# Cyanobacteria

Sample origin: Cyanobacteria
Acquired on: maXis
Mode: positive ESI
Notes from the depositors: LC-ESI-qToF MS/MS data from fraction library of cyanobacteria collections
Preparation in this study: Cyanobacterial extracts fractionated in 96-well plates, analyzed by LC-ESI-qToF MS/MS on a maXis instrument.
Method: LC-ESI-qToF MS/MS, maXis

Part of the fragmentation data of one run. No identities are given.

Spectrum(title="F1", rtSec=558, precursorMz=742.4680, peaks={
    708.463: 1.00,
    708.964: 0.89,
    709.465: 0.46,
    709.965: 0.14,
    739.471: 0.08,
    738.968: 0.05,
    309.279: 0.04,
    716.955: 0.04,
    717.440: 0.04,
    740.507: 0.03
})

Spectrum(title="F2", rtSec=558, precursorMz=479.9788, peaks={
    479.972: 1.00,
    472.651: 0.06,
    311.287: 0.05,
    478.306: 0.05,
    190.093: 0.05,
    477.956: 0.05,
    445.785: 0.05,
    139.030: 0.05,
    188.103: 0.05,
    249.120: 0.05
})

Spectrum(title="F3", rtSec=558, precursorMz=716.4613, peaks={
    613.186: 1.00,
    713.969: 0.72,
    686.445: 0.71,
    615.188: 0.55,
    642.176: 0.54,
    684.186: 0.53,
    714.481: 0.53,
    640.174: 0.44,
    616.172: 0.44,
    713.468: 0.42
})

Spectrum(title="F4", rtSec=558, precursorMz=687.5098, peaks={
    687.500: 1.00,
    243.150: 0.11,
    133.085: 0.07,
    685.422: 0.07,
    177.111: 0.06,
    265.164: 0.05,
    684.973: 0.05,
    560.334: 0.05,
    461.256: 0.04,
    199.121: 0.04
})

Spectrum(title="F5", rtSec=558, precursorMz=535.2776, peaks={
    535.270: 1.00,
    533.256: 0.43,
    435.251: 0.32,
    447.223: 0.25,
    506.229: 0.20,
    461.235: 0.19,
    508.278: 0.18,
    492.246: 0.16,
    533.336: 0.15,
    434.236: 0.15
})

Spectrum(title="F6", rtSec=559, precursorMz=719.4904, peaks={
    716.951: 1.00,
    716.447: 0.94,
    686.952: 0.63,
    686.448: 0.60,
    717.953: 0.58,
    717.456: 0.55,
    615.187: 0.24,
    616.183: 0.17,
    687.442: 0.17,
    631.450: 0.11
})

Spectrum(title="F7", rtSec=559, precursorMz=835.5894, peaks={
    832.633: 1.00,
    311.292: 0.61,
    312.300: 0.51,
    146.980: 0.51,
    226.950: 0.48,
    831.621: 0.47
})

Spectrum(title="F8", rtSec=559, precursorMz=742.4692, peaks={
    708.464: 1.00,
    708.964: 0.62,
    709.466: 0.33,
    709.963: 0.13,
    742.460: 0.07,
    740.566: 0.05,
    738.494: 0.04,
    719.952: 0.04
})

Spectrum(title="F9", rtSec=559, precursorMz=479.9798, peaks={
    477.969: 1.00,
    461.098: 0.63,
    477.338: 0.53,
    374.232: 0.52,
    232.130: 0.51,
    251.118: 0.48,
    222.141: 0.47,
    329.175: 0.44,
    462.359: 0.44,
    478.286: 0.44
})

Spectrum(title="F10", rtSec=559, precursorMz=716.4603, peaks={
    686.448: 1.00,
    686.947: 0.61,
    716.450: 0.40,
    687.453: 0.22,
    613.185: 0.11,
    640.169: 0.10,
    714.489: 0.09,
    615.192: 0.09,
    713.979: 0.08,
    714.205: 0.06
})

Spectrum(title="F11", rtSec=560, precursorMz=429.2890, peaks={
    429.283: 1.00,
    226.955: 0.33,
    427.316: 0.13,
    184.072: 0.08,
    422.257: 0.08,
    353.234: 0.08,
    379.794: 0.08,
    194.044: 0.08,
    392.388: 0.07,
    141.036: 0.07
})

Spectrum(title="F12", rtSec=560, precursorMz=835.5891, peaks={
    226.950: 1.00,
    832.618: 0.48,
    833.573: 0.48,
    363.276: 0.36,
    539.985: 0.36,
    195.001: 0.35,
    803.378: 0.34,
    832.582: 0.34,
    399.665: 0.33,
    805.393: 0.33
})

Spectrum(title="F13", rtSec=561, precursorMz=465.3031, peaks={
    429.277: 1.00,
    399.228: 0.80,
    155.181: 0.65,
    177.128: 0.63,
    463.288: 0.63,
    459.189: 0.62,
    244.922: 0.57,
    144.077: 0.56,
    284.136: 0.55,
    410.426: 0.51
})

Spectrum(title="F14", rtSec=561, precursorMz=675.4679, peaks={
    232.127: 1.00,
    672.926: 0.82,
    380.282: 0.80,
    655.420: 0.74,
    177.113: 0.71,
    549.312: 0.69,
    672.222: 0.64,
    673.499: 0.63,
    133.085: 0.61,
    672.424: 0.59
})

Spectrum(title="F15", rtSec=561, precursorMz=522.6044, peaks={
    270.316: 1.00,
    480.307: 0.98,
    301.192: 0.93,
    199.124: 0.86,
    453.303: 0.86,
    489.328: 0.86,
    517.479: 0.85,
    247.210: 0.83,
    298.346: 0.83,
    332.994: 0.80
})

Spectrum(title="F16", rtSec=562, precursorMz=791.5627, peaks={
    686.442: 1.00,
    184.071: 0.93,
    787.591: 0.74,
    311.296: 0.69
})

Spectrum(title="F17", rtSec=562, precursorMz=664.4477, peaks={
    662.464: 1.00,
    661.960: 0.98,
    660.474: 0.51,
    177.113: 0.34,
    661.477: 0.32,
    243.160: 0.20,
    221.145: 0.17,
    133.088: 0.16,
    653.443: 0.15,
    661.392: 0.15
})

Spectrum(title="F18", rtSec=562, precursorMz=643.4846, peaks={
    177.111: 1.00,
    640.476: 0.87,
    641.390: 0.82,
    133.085: 0.77,
    199.122: 0.47,
    221.141: 0.43,
    243.157: 0.42,
    641.467: 0.42,
    516.290: 0.38,
    641.068: 0.38
})

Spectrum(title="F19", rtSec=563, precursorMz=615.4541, peaks={
    613.426: 1.00,
    613.341: 0.45,
    340.116: 0.37,
    311.301: 0.32,
    309.279: 0.31,
    462.162: 0.30,
    613.896: 0.30,
    239.762: 0.29,
    345.188: 0.29,
    470.278: 0.29
})

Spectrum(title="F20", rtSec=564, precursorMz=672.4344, peaks={
    642.418: 1.00,
    642.928: 0.49,
    669.954: 0.43,
    669.454: 0.36,
    670.447: 0.33,
    643.421: 0.24,
    177.111: 0.20,
    652.908: 0.16,
    634.923: 0.16,
    654.556: 0.16
})

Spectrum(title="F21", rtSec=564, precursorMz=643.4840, peaks={
    643.475: 1.00,
    641.403: 0.19,
    177.113: 0.19,
    155.098: 0.18,
    133.084: 0.18,
    641.472: 0.14,
    265.166: 0.14,
    640.457: 0.14,
    631.940: 0.13,
    276.151: 0.12
})

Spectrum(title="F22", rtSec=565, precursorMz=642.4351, peaks={
    639.946: 1.00,
    640.445: 0.86,
    133.084: 0.29,
    221.141: 0.17,
    626.362: 0.17,
    631.929: 0.17,
    631.433: 0.15,
    144.078: 0.15,
    177.112: 0.15,
    199.127: 0.14
})

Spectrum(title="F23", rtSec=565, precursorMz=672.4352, peaks={
    642.423: 1.00,
    642.923: 0.61,
    643.425: 0.17,
    669.939: 0.09,
    668.415: 0.04,
    651.400: 0.04,
    653.414: 0.04,
    670.393: 0.03,
    670.461: 0.03,
    639.423: 0.03
})

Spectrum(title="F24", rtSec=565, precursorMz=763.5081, peaks={
    763.497: 1.00,
    664.436: 0.12,
    642.930: 0.10,
    665.444: 0.08,
    226.948: 0.07,
    664.927: 0.07,
    730.485: 0.07,
    761.508: 0.07,
    236.155: 0.06,
    533.595: 0.06
})

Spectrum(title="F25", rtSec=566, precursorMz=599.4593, peaks={
    596.444: 1.00,
    597.382: 1.00,
    491.315: 0.91,
    247.029: 0.88,
    584.463: 0.83,
    305.104: 0.77,
    439.267: 0.77,
    596.364: 0.77,
    239.133: 0.74,
    482.757: 0.74
})

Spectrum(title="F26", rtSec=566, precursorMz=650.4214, peaks={
    620.408: 1.00,
    620.913: 0.78,
    535.272: 0.57,
    552.271: 0.36,
    647.927: 0.36,
    648.442: 0.35,
    621.415: 0.34,
    311.306: 0.32,
    626.397: 0.25,
    639.932: 0.24
})

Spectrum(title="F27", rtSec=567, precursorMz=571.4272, peaks={
    569.398: 1.00,
    569.310: 0.67,
    175.152: 0.48,
    568.259: 0.45,
    257.179: 0.44,
    288.175: 0.44,
    553.341: 0.44,
    432.847: 0.42,
    279.187: 0.42,
    304.204: 0.42
})

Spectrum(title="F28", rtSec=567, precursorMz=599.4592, peaks={
    597.446: 1.00,
    596.455: 0.67,
    155.104: 0.66,
    243.144: 0.61,
    265.159: 0.61,
    522.784: 0.57,
    174.119: 0.56,
    226.962: 0.51,
    527.380: 0.51,
    439.805: 0.49
})

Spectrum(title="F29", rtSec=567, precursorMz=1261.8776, peaks={
    226.949: 1.00,
    1257.568: 0.86,
    1257.891: 0.81,
    306.903: 0.78,
    849.188: 0.78,
    362.930: 0.72,
    1077.660: 0.72,
    573.251: 0.71,
    1240.227: 0.71,
    1256.908: 0.68
})

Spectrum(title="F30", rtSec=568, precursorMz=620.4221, peaks={
    617.932: 1.00,
    618.435: 0.78,
    617.448: 0.27,
    609.417: 0.23,
    177.110: 0.20,
    609.913: 0.15,
    133.085: 0.14,
    380.286: 0.13,
    610.428: 0.11,
    618.740: 0.09
})

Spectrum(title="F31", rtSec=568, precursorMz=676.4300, peaks={
    642.422: 1.00,
    642.923: 0.90,
    643.424: 0.32,
    643.925: 0.09,
    674.445: 0.05,
    644.434: 0.04
})

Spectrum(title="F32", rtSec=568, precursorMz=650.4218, peaks={
    620.409: 1.00,
    620.911: 0.51,
    621.414: 0.12,
    552.274: 0.07,
    579.256: 0.07,
    535.264: 0.07,
    553.274: 0.04,
    647.430: 0.04,
    507.271: 0.04,
    536.284: 0.04
})

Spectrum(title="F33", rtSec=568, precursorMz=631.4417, peaks={
    628.396: 1.00,
    628.897: 0.65,
    629.399: 0.31,
    629.898: 0.22,
    631.435: 0.17,
    232.131: 0.10,
    226.951: 0.10,
    177.109: 0.08,
    505.283: 0.08,
    133.087: 0.07
})

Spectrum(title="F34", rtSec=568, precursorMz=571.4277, peaks={
    569.406: 1.00,
    540.335: 0.80,
    133.085: 0.77,
    318.156: 0.76,
    335.293: 0.70,
    425.924: 0.69,
    548.674: 0.63,
    551.414: 0.63,
    569.337: 0.63,
    568.699: 0.62
})

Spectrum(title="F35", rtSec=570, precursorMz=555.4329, peaks={
    552.268: 1.00,
    553.357: 0.39,
    553.874: 0.35,
    486.778: 0.34,
    509.331: 0.34,
    553.264: 0.33,
    395.273: 0.32,
    552.407: 0.30,
    156.134: 0.27,
    188.105: 0.27
})

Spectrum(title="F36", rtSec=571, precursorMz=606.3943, peaks={
    604.374: 1.00,
    226.952: 0.85,
    603.895: 0.81,
    604.415: 0.79,
    133.088: 0.76,
    358.270: 0.63,
    188.102: 0.60,
    298.174: 0.59,
    336.253: 0.56,
    480.795: 0.56
})

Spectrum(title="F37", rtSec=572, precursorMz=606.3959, peaks={
    576.384: 1.00,
    603.410: 0.77,
    603.906: 0.57,
    604.409: 0.47,
    576.898: 0.42,
    311.291: 0.37,
    226.953: 0.33,
    254.137: 0.31,
    133.090: 0.29,
    575.368: 0.28
})

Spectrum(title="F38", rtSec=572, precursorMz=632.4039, peaks={
    598.399: 1.00,
    598.899: 0.69,
    599.401: 0.30,
    599.900: 0.08,
    600.402: 0.03
})

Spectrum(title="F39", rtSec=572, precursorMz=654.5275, peaks={
    566.287: 1.00,
    311.295: 0.67,
    620.411: 0.58,
    551.264: 0.50,
    479.243: 0.42,
    507.272: 0.39,
    620.914: 0.33,
    567.292: 0.31,
    561.256: 0.30,
    593.268: 0.26
})

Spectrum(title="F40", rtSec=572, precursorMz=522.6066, peaks={
    493.323: 1.00,
    358.237: 0.84,
    448.257: 0.83,
    211.100: 0.79,
    516.795: 0.78,
    111.055: 0.75,
    519.984: 0.71,
    520.587: 0.71,
    383.225: 0.70,
    487.305: 0.70
})

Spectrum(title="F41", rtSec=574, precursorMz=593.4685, peaks={
    311.295: 1.00,
    587.408: 0.32,
    312.298: 0.22,
    593.464: 0.17,
    254.144: 0.14,
    232.133: 0.12,
    133.087: 0.12,
    587.901: 0.11,
    144.076: 0.10,
    461.248: 0.09
})

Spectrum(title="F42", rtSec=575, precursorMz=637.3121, peaks={
    545.256: 1.00,
    559.267: 0.70,
    226.953: 0.47,
    546.259: 0.44,
    560.267: 0.44,
    619.289: 0.42,
    573.245: 0.40,
    487.213: 0.35,
    634.428: 0.35,
    587.261: 0.34
})

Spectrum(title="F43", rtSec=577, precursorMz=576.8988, peaks={
    573.426: 1.00,
    574.418: 0.79,
    573.904: 0.59,
    565.392: 0.49,
    565.894: 0.38,
    575.367: 0.24,
    554.585: 0.19,
    133.084: 0.17,
    177.111: 0.17,
    574.701: 0.15
})

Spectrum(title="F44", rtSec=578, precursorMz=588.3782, peaks={
    554.371: 1.00,
    554.873: 0.57,
    555.374: 0.16,
    555.879: 0.05
})

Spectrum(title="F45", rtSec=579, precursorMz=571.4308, peaks={
    232.130: 1.00,
    540.856: 0.76,
    525.706: 0.58,
    380.797: 0.54,
    568.365: 0.54,
    314.326: 0.52,
    439.269: 0.50,
    533.874: 0.48,
    565.902: 0.48,
    312.293: 0.46
})

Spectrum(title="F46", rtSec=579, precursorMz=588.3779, peaks={
    554.370: 1.00,
    554.872: 0.59,
    555.373: 0.25,
    555.876: 0.08,
    276.155: 0.03
})

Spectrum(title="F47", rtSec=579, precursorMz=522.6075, peaks={
    133.086: 1.00,
    188.100: 0.82,
    311.294: 0.70,
    166.092: 0.60,
    520.292: 0.55,
    395.222: 0.55,
    177.115: 0.49,
    300.352: 0.48,
    515.356: 0.44,
    270.313: 0.41
})

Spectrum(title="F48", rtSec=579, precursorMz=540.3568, peaks={
    177.113: 1.00,
    243.183: 0.81,
    537.867: 0.76,
    538.337: 0.67,
    232.129: 0.66,
    358.268: 0.61,
    529.863: 0.59,
    357.773: 0.49,
    337.949: 0.48,
    145.119: 0.45
})

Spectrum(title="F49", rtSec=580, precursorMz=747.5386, peaks={
    745.812: 1.00,
    709.369: 0.76,
    516.291: 0.57,
    578.645: 0.57,
    474.371: 0.55,
    637.398: 0.55,
    50.059: 0.54,
    472.913: 0.54,
    714.939: 0.54,
    709.109: 0.53
})

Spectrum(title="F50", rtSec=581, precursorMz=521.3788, peaks={
    395.228: 1.00,
    232.127: 0.89,
    210.116: 0.86,
    188.103: 0.57,
    166.092: 0.54,
    177.110: 0.43,
    314.244: 0.42,
    276.156: 0.42,
    336.248: 0.39,
    133.083: 0.38
})

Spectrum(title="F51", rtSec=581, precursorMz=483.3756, peaks={
    481.552: 1.00,
    480.550: 0.95,
    481.269: 0.60,
    143.089: 0.58,
    255.099: 0.57,
    413.825: 0.54,
    203.148: 0.53,
    332.118: 0.51,
    173.151: 0.49,
    198.119: 0.49
})

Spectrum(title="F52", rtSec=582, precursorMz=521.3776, peaks={
    518.333: 1.00,
    519.330: 0.91,
    518.835: 0.74,
    232.125: 0.56,
    521.371: 0.51,
    519.838: 0.45,
    395.222: 0.36,
    188.103: 0.35,
    333.185: 0.34,
    144.074: 0.32
})

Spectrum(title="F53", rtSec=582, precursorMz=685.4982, peaks={
    532.356: 1.00,
    532.859: 0.66,
    533.357: 0.22,
    543.356: 0.17,
    642.418: 0.09,
    510.341: 0.08,
    589.364: 0.07,
    299.202: 0.07,
    534.385: 0.07,
    601.663: 0.07
})

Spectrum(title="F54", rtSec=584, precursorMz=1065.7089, peaks={
    997.701: 1.00,
    998.699: 0.41,
    999.719: 0.18,
    226.949: 0.08,
    998.803: 0.06,
    1001.694: 0.06,
    517.097: 0.05,
    1000.705: 0.05,
    453.013: 0.05,
    1062.265: 0.05
})

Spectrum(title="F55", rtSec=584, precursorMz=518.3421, peaks={
    488.331: 1.00,
    395.229: 0.26,
    515.341: 0.23,
    507.330: 0.20,
    166.088: 0.18,
    139.034: 0.18,
    450.252: 0.18,
    241.134: 0.17,
    163.993: 0.16,
    478.698: 0.16
})

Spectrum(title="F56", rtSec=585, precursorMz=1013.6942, peaks={
    309.281: 1.00,
    520.293: 0.87,
    231.096: 0.66,
    600.416: 0.64,
    226.954: 0.61,
    647.026: 0.60,
    368.115: 0.59,
    277.185: 0.52,
    967.020: 0.52,
    439.341: 0.51
})

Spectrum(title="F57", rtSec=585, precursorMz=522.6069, peaks={
    488.331: 1.00,
    488.835: 0.96,
    489.330: 0.49,
    270.318: 0.16,
    519.830: 0.15,
    519.330: 0.14,
    456.829: 0.11,
    271.323: 0.11,
    377.205: 0.10,
    489.844: 0.10
})

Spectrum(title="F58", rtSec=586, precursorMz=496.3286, peaks={
    494.565: 1.00,
    226.952: 0.18,
    158.963: 0.11,
    493.824: 0.11,
    494.809: 0.10,
    124.081: 0.08,
    362.926: 0.07,
    254.146: 0.06,
    183.063: 0.06,
    144.007: 0.06
})

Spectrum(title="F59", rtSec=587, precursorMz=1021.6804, peaks={
    953.670: 1.00,
    954.677: 0.59,
    955.679: 0.19,
    226.949: 0.07,
    430.915: 0.04,
    320.869: 0.03,
    956.706: 0.03
})

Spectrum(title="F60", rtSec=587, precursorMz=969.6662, peaks={
    226.950: 1.00,
    430.916: 0.58,
    362.930: 0.54,
    954.685: 0.48,
    871.505: 0.42,
    662.460: 0.41,
    843.495: 0.39,
    503.425: 0.38,
    487.819: 0.36,
    887.547: 0.36
})

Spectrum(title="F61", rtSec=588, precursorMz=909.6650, peaks={
    905.693: 1.00,
    226.950: 0.61,
    907.598: 0.42,
    906.689: 0.40,
    430.916: 0.37,
    424.917: 0.30,
    890.394: 0.29,
    288.935: 0.28,
    614.778: 0.28,
    592.384: 0.28
})

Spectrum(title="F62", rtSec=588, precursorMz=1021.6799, peaks={
    953.677: 1.00,
    954.674: 0.34,
    1021.667: 0.19,
    955.680: 0.17,
    226.948: 0.06,
    1019.665: 0.06,
    1018.737: 0.06,
    954.137: 0.06,
    956.686: 0.05,
    478.351: 0.05
})

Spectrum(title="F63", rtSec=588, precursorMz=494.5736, peaks={
    494.566: 1.00,
    226.951: 0.13,
    474.299: 0.10,
    430.924: 0.06,
    488.589: 0.06,
    492.374: 0.06,
    423.341: 0.05,
    485.830: 0.05,
    488.312: 0.05,
    251.114: 0.05
})

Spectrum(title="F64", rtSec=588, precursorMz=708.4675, peaks={
    704.500: 1.00,
    705.499: 0.54,
    706.508: 0.52,
    705.972: 0.43,
    642.420: 0.41,
    339.318: 0.40,
    226.950: 0.38,
    536.439: 0.36,
    706.790: 0.34,
    675.905: 0.33
})

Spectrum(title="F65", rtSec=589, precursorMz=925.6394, peaks={
    922.007: 1.00,
    923.015: 0.28,
    923.647: 0.16,
    677.981: 0.12,
    790.000: 0.11,
    924.008: 0.10,
    144.074: 0.09,
    921.888: 0.08,
    319.229: 0.08,
    594.755: 0.08
})

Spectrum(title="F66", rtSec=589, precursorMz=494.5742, peaks={
    474.301: 1.00,
    491.400: 0.56,
    259.091: 0.41,
    463.300: 0.41,
    474.804: 0.41,
    270.324: 0.39,
    471.862: 0.34,
    490.843: 0.34,
    466.324: 0.33,
    475.305: 0.32
})

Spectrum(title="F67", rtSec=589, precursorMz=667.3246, peaks={
    566.285: 1.00,
    664.432: 0.66,
    565.279: 0.42,
    551.264: 0.34,
    479.241: 0.33,
    664.940: 0.31,
    665.437: 0.22,
    593.281: 0.22,
    567.292: 0.21,
    552.264: 0.18
})

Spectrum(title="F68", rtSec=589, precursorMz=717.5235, peaks={
    717.513: 1.00,
    685.446: 0.31,
    685.944: 0.28,
    226.944: 0.20,
    158.966: 0.16,
    474.376: 0.15,
    442.869: 0.14,
    715.457: 0.12,
    714.595: 0.12,
    175.073: 0.11
})

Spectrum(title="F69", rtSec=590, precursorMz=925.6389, peaks={
    922.005: 1.00,
    923.012: 0.33,
    226.947: 0.23,
    853.461: 0.12,
    236.164: 0.11,
    394.897: 0.10,
    799.805: 0.10,
    923.627: 0.10,
    591.270: 0.10,
    855.712: 0.10
})

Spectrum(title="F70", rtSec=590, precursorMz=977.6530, peaks={
    909.648: 1.00,
    910.649: 0.59,
    911.656: 0.30,
    974.636: 0.08,
    912.650: 0.08,
    973.606: 0.04,
    975.628: 0.04,
    931.631: 0.04,
    431.928: 0.03,
    236.932: 0.03
})

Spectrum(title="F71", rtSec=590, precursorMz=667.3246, peaks={
    664.439: 1.00,
    664.937: 0.88,
    566.285: 0.58,
    665.435: 0.40,
    567.293: 0.39,
    552.271: 0.37,
    593.271: 0.25,
    663.405: 0.24,
    561.247: 0.22,
    479.246: 0.22
})

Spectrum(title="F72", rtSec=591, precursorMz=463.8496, peaks={
    455.325: 1.00,
    329.691: 0.71,
    329.187: 0.57,
    455.827: 0.44,
    177.108: 0.38,
    461.266: 0.33,
    306.962: 0.32,
    377.219: 0.32,
    393.203: 0.28,
    456.330: 0.26
})

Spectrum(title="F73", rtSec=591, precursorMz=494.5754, peaks={
    226.952: 1.00,
    491.284: 0.57,
    242.279: 0.52,
    362.925: 0.49,
    158.967: 0.43,
    491.438: 0.43,
    434.106: 0.39,
    474.296: 0.39,
    428.989: 0.38,
    451.232: 0.35
})

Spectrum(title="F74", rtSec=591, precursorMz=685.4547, peaks={
    669.417: 1.00,
    650.402: 0.91,
    587.290: 0.88,
    653.151: 0.88,
    621.422: 0.81,
    669.932: 0.80,
    652.912: 0.73,
    674.462: 0.73,
    680.132: 0.73,
    678.058: 0.70
})

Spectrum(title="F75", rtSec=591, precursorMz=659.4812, peaks={
    226.953: 1.00,
    656.445: 0.71,
    377.203: 0.68,
    647.944: 0.64,
    309.278: 0.63,
    657.522: 0.62,
    373.206: 0.60,
    657.431: 0.56,
    657.664: 0.53,
    465.332: 0.49
})

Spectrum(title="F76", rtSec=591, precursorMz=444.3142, peaks={
    441.287: 1.00,
    422.354: 0.69,
    276.156: 0.64,
    155.102: 0.62,
    241.035: 0.61,
    411.288: 0.61,
    177.109: 0.60,
    428.276: 0.60,
    133.085: 0.58,
    307.173: 0.58
})

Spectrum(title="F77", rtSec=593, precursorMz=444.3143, peaks={
    433.319: 1.00,
    441.302: 0.78,
    414.393: 0.47,
    144.077: 0.39,
    341.413: 0.30,
    253.282: 0.29,
    226.953: 0.28
})

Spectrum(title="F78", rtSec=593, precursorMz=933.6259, peaks={
    865.621: 1.00,
    866.627: 0.57,
    867.630: 0.20,
    865.767: 0.04,
    868.634: 0.04,
    477.315: 0.04,
    891.454: 0.03,
    867.792: 0.03,
    931.618: 0.03
})

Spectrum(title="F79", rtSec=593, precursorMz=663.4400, peaks={
    660.471: 1.00,
    659.470: 0.65,
    661.464: 0.54,
    580.300: 0.54,
    579.295: 0.32,
    340.333: 0.29,
    628.905: 0.20,
    661.575: 0.20,
    647.884: 0.19,
    321.865: 0.19
})

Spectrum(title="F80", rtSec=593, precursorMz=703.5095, peaks={
    701.490: 1.00,
    430.913: 0.81,
    226.948: 0.79,
    701.447: 0.57,
    158.965: 0.55,
    701.979: 0.53,
    684.885: 0.41,
    210.151: 0.40,
    663.080: 0.39,
    700.949: 0.39
})

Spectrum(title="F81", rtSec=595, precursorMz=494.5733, peaks={
    158.962: 1.00,
    463.267: 0.78,
    185.886: 0.74,
    339.167: 0.71,
    439.155: 0.69,
    205.071: 0.68,
    463.820: 0.68,
    441.297: 0.65,
    491.407: 0.65,
    248.944: 0.64
})

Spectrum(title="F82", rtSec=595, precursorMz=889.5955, peaks={
    821.594: 1.00,
    822.597: 0.40,
    823.599: 0.15,
    824.593: 0.05,
    843.580: 0.04
})

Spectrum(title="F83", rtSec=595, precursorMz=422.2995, peaks={
    420.283: 1.00,
    357.151: 0.80,
    419.441: 0.76,
    171.136: 0.70,
    190.046: 0.70,
    419.277: 0.69,
    334.791: 0.67,
    131.071: 0.64,
    216.920: 0.63,
    419.653: 0.63
})

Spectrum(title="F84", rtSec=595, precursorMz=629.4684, peaks={
    629.460: 1.00,
    598.395: 0.11,
    598.917: 0.11,
    598.885: 0.10,
    576.846: 0.07,
    306.218: 0.06,
    627.500: 0.06,
    486.262: 0.06,
    598.621: 0.06,
    206.149: 0.06
})

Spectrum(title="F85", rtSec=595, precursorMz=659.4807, peaks={
    657.421: 1.00,
    657.751: 0.99,
    657.436: 0.88,
    377.203: 0.81,
    657.474: 0.81,
    657.367: 0.49,
    627.385: 0.47,
    639.485: 0.46,
    367.678: 0.46,
    240.123: 0.45
})

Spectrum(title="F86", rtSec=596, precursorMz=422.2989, peaks={
    419.292: 1.00,
    420.277: 0.98,
    226.948: 0.93,
    177.120: 0.81,
    417.789: 0.66,
    246.855: 0.65,
    419.789: 0.58,
    141.017: 0.56,
    273.248: 0.56,
    127.151: 0.53
})

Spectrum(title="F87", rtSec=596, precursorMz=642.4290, peaks={
    642.420: 1.00,
    640.922: 0.18,
    226.952: 0.14,
    577.385: 0.14,
    625.623: 0.11,
    639.400: 0.10,
    309.209: 0.10,
    588.625: 0.10,
    280.163: 0.10,
    576.373: 0.10
})

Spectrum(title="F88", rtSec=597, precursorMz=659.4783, peaks={
    659.469: 1.00,
    657.434: 0.21,
    657.359: 0.17,
    377.201: 0.15,
    656.433: 0.13,
    309.272: 0.12,
    656.158: 0.11,
    287.167: 0.11,
    643.475: 0.10,
    351.212: 0.09
})

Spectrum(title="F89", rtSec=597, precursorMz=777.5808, peaks={
    777.570: 1.00,
    775.509: 0.02,
    773.618: 0.01,
    774.877: 0.01,
    774.814: 0.01,
    775.155: 0.01
})

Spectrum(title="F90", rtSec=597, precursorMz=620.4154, peaks={
    620.407: 1.00,
    617.454: 0.20,
    618.432: 0.15,
    339.339: 0.14,
    576.890: 0.13,
    254.136: 0.13,
    496.310: 0.09,
    564.880: 0.09,
    585.660: 0.09,
    313.275: 0.09
})

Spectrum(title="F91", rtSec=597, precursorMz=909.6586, peaks={
    909.649: 1.00,
    487.118: 0.57,
    485.122: 0.54,
    172.114: 0.41,
    226.950: 0.28,
    486.127: 0.22,
    439.133: 0.18,
    116.054: 0.14,
    488.121: 0.14,
    218.099: 0.13
})

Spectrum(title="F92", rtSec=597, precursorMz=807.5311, peaks={
    807.523: 1.00,
    721.455: 0.29,
    497.307: 0.27,
    789.510: 0.26,
    761.481: 0.24,
    681.423: 0.18,
    762.479: 0.17,
    184.071: 0.16,
    679.430: 0.15,
    722.452: 0.14
})

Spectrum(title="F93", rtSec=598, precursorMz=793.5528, peaks={
    793.542: 1.00,
    791.529: 0.26,
    789.502: 0.07,
    789.844: 0.05,
    535.291: 0.04,
    497.293: 0.04,
    400.324: 0.04,
    681.123: 0.04,
    753.909: 0.04,
    737.964: 0.04
})

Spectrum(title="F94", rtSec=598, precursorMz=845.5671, peaks={
    777.571: 1.00,
    778.569: 0.47,
    779.576: 0.14,
    845.557: 0.11,
    813.484: 0.06,
    799.547: 0.04,
    843.518: 0.04,
    226.947: 0.04,
    811.489: 0.03,
    843.213: 0.03
})

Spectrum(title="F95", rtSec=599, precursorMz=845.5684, peaks={
    777.569: 1.00,
    778.571: 0.49,
    779.573: 0.16,
    780.580: 0.06,
    587.465: 0.04,
    799.548: 0.04
})

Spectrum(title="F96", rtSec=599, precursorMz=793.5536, peaks={
    793.542: 1.00,
    791.529: 0.14,
    497.307: 0.05,
    184.066: 0.04,
    539.285: 0.03,
    790.473: 0.03,
    524.823: 0.03,
    693.401: 0.03,
    767.514: 0.03,
    790.572: 0.03
})

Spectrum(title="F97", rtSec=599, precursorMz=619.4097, peaks={
    619.404: 1.00,
    616.449: 0.90,
    617.437: 0.32,
    158.968: 0.31,
    313.180: 0.23,
    226.953: 0.20,
    421.241: 0.18,
    615.438: 0.17,
    594.666: 0.16,
    265.259: 0.16
})

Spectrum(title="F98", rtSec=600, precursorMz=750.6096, peaks={
    413.265: 1.00,
    414.269: 0.28,
    301.140: 0.11,
    415.271: 0.06,
    360.320: 0.03
})

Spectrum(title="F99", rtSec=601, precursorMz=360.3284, peaks={
    360.324: 1.00,
    158.964: 0.06,
    321.178: 0.05,
    226.952: 0.04,
    104.966: 0.03,
    265.775: 0.03,
    225.046: 0.03,
    267.266: 0.02,
    217.199: 0.02,
    313.201: 0.02
})

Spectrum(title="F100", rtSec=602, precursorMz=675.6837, peaks={
    338.342: 1.00,
    673.486: 0.28,
    339.345: 0.20,
    321.315: 0.12,
    672.096: 0.08,
    128.109: 0.05,
    672.436: 0.05,
    672.760: 0.04,
    322.317: 0.04,
    642.411: 0.04
})
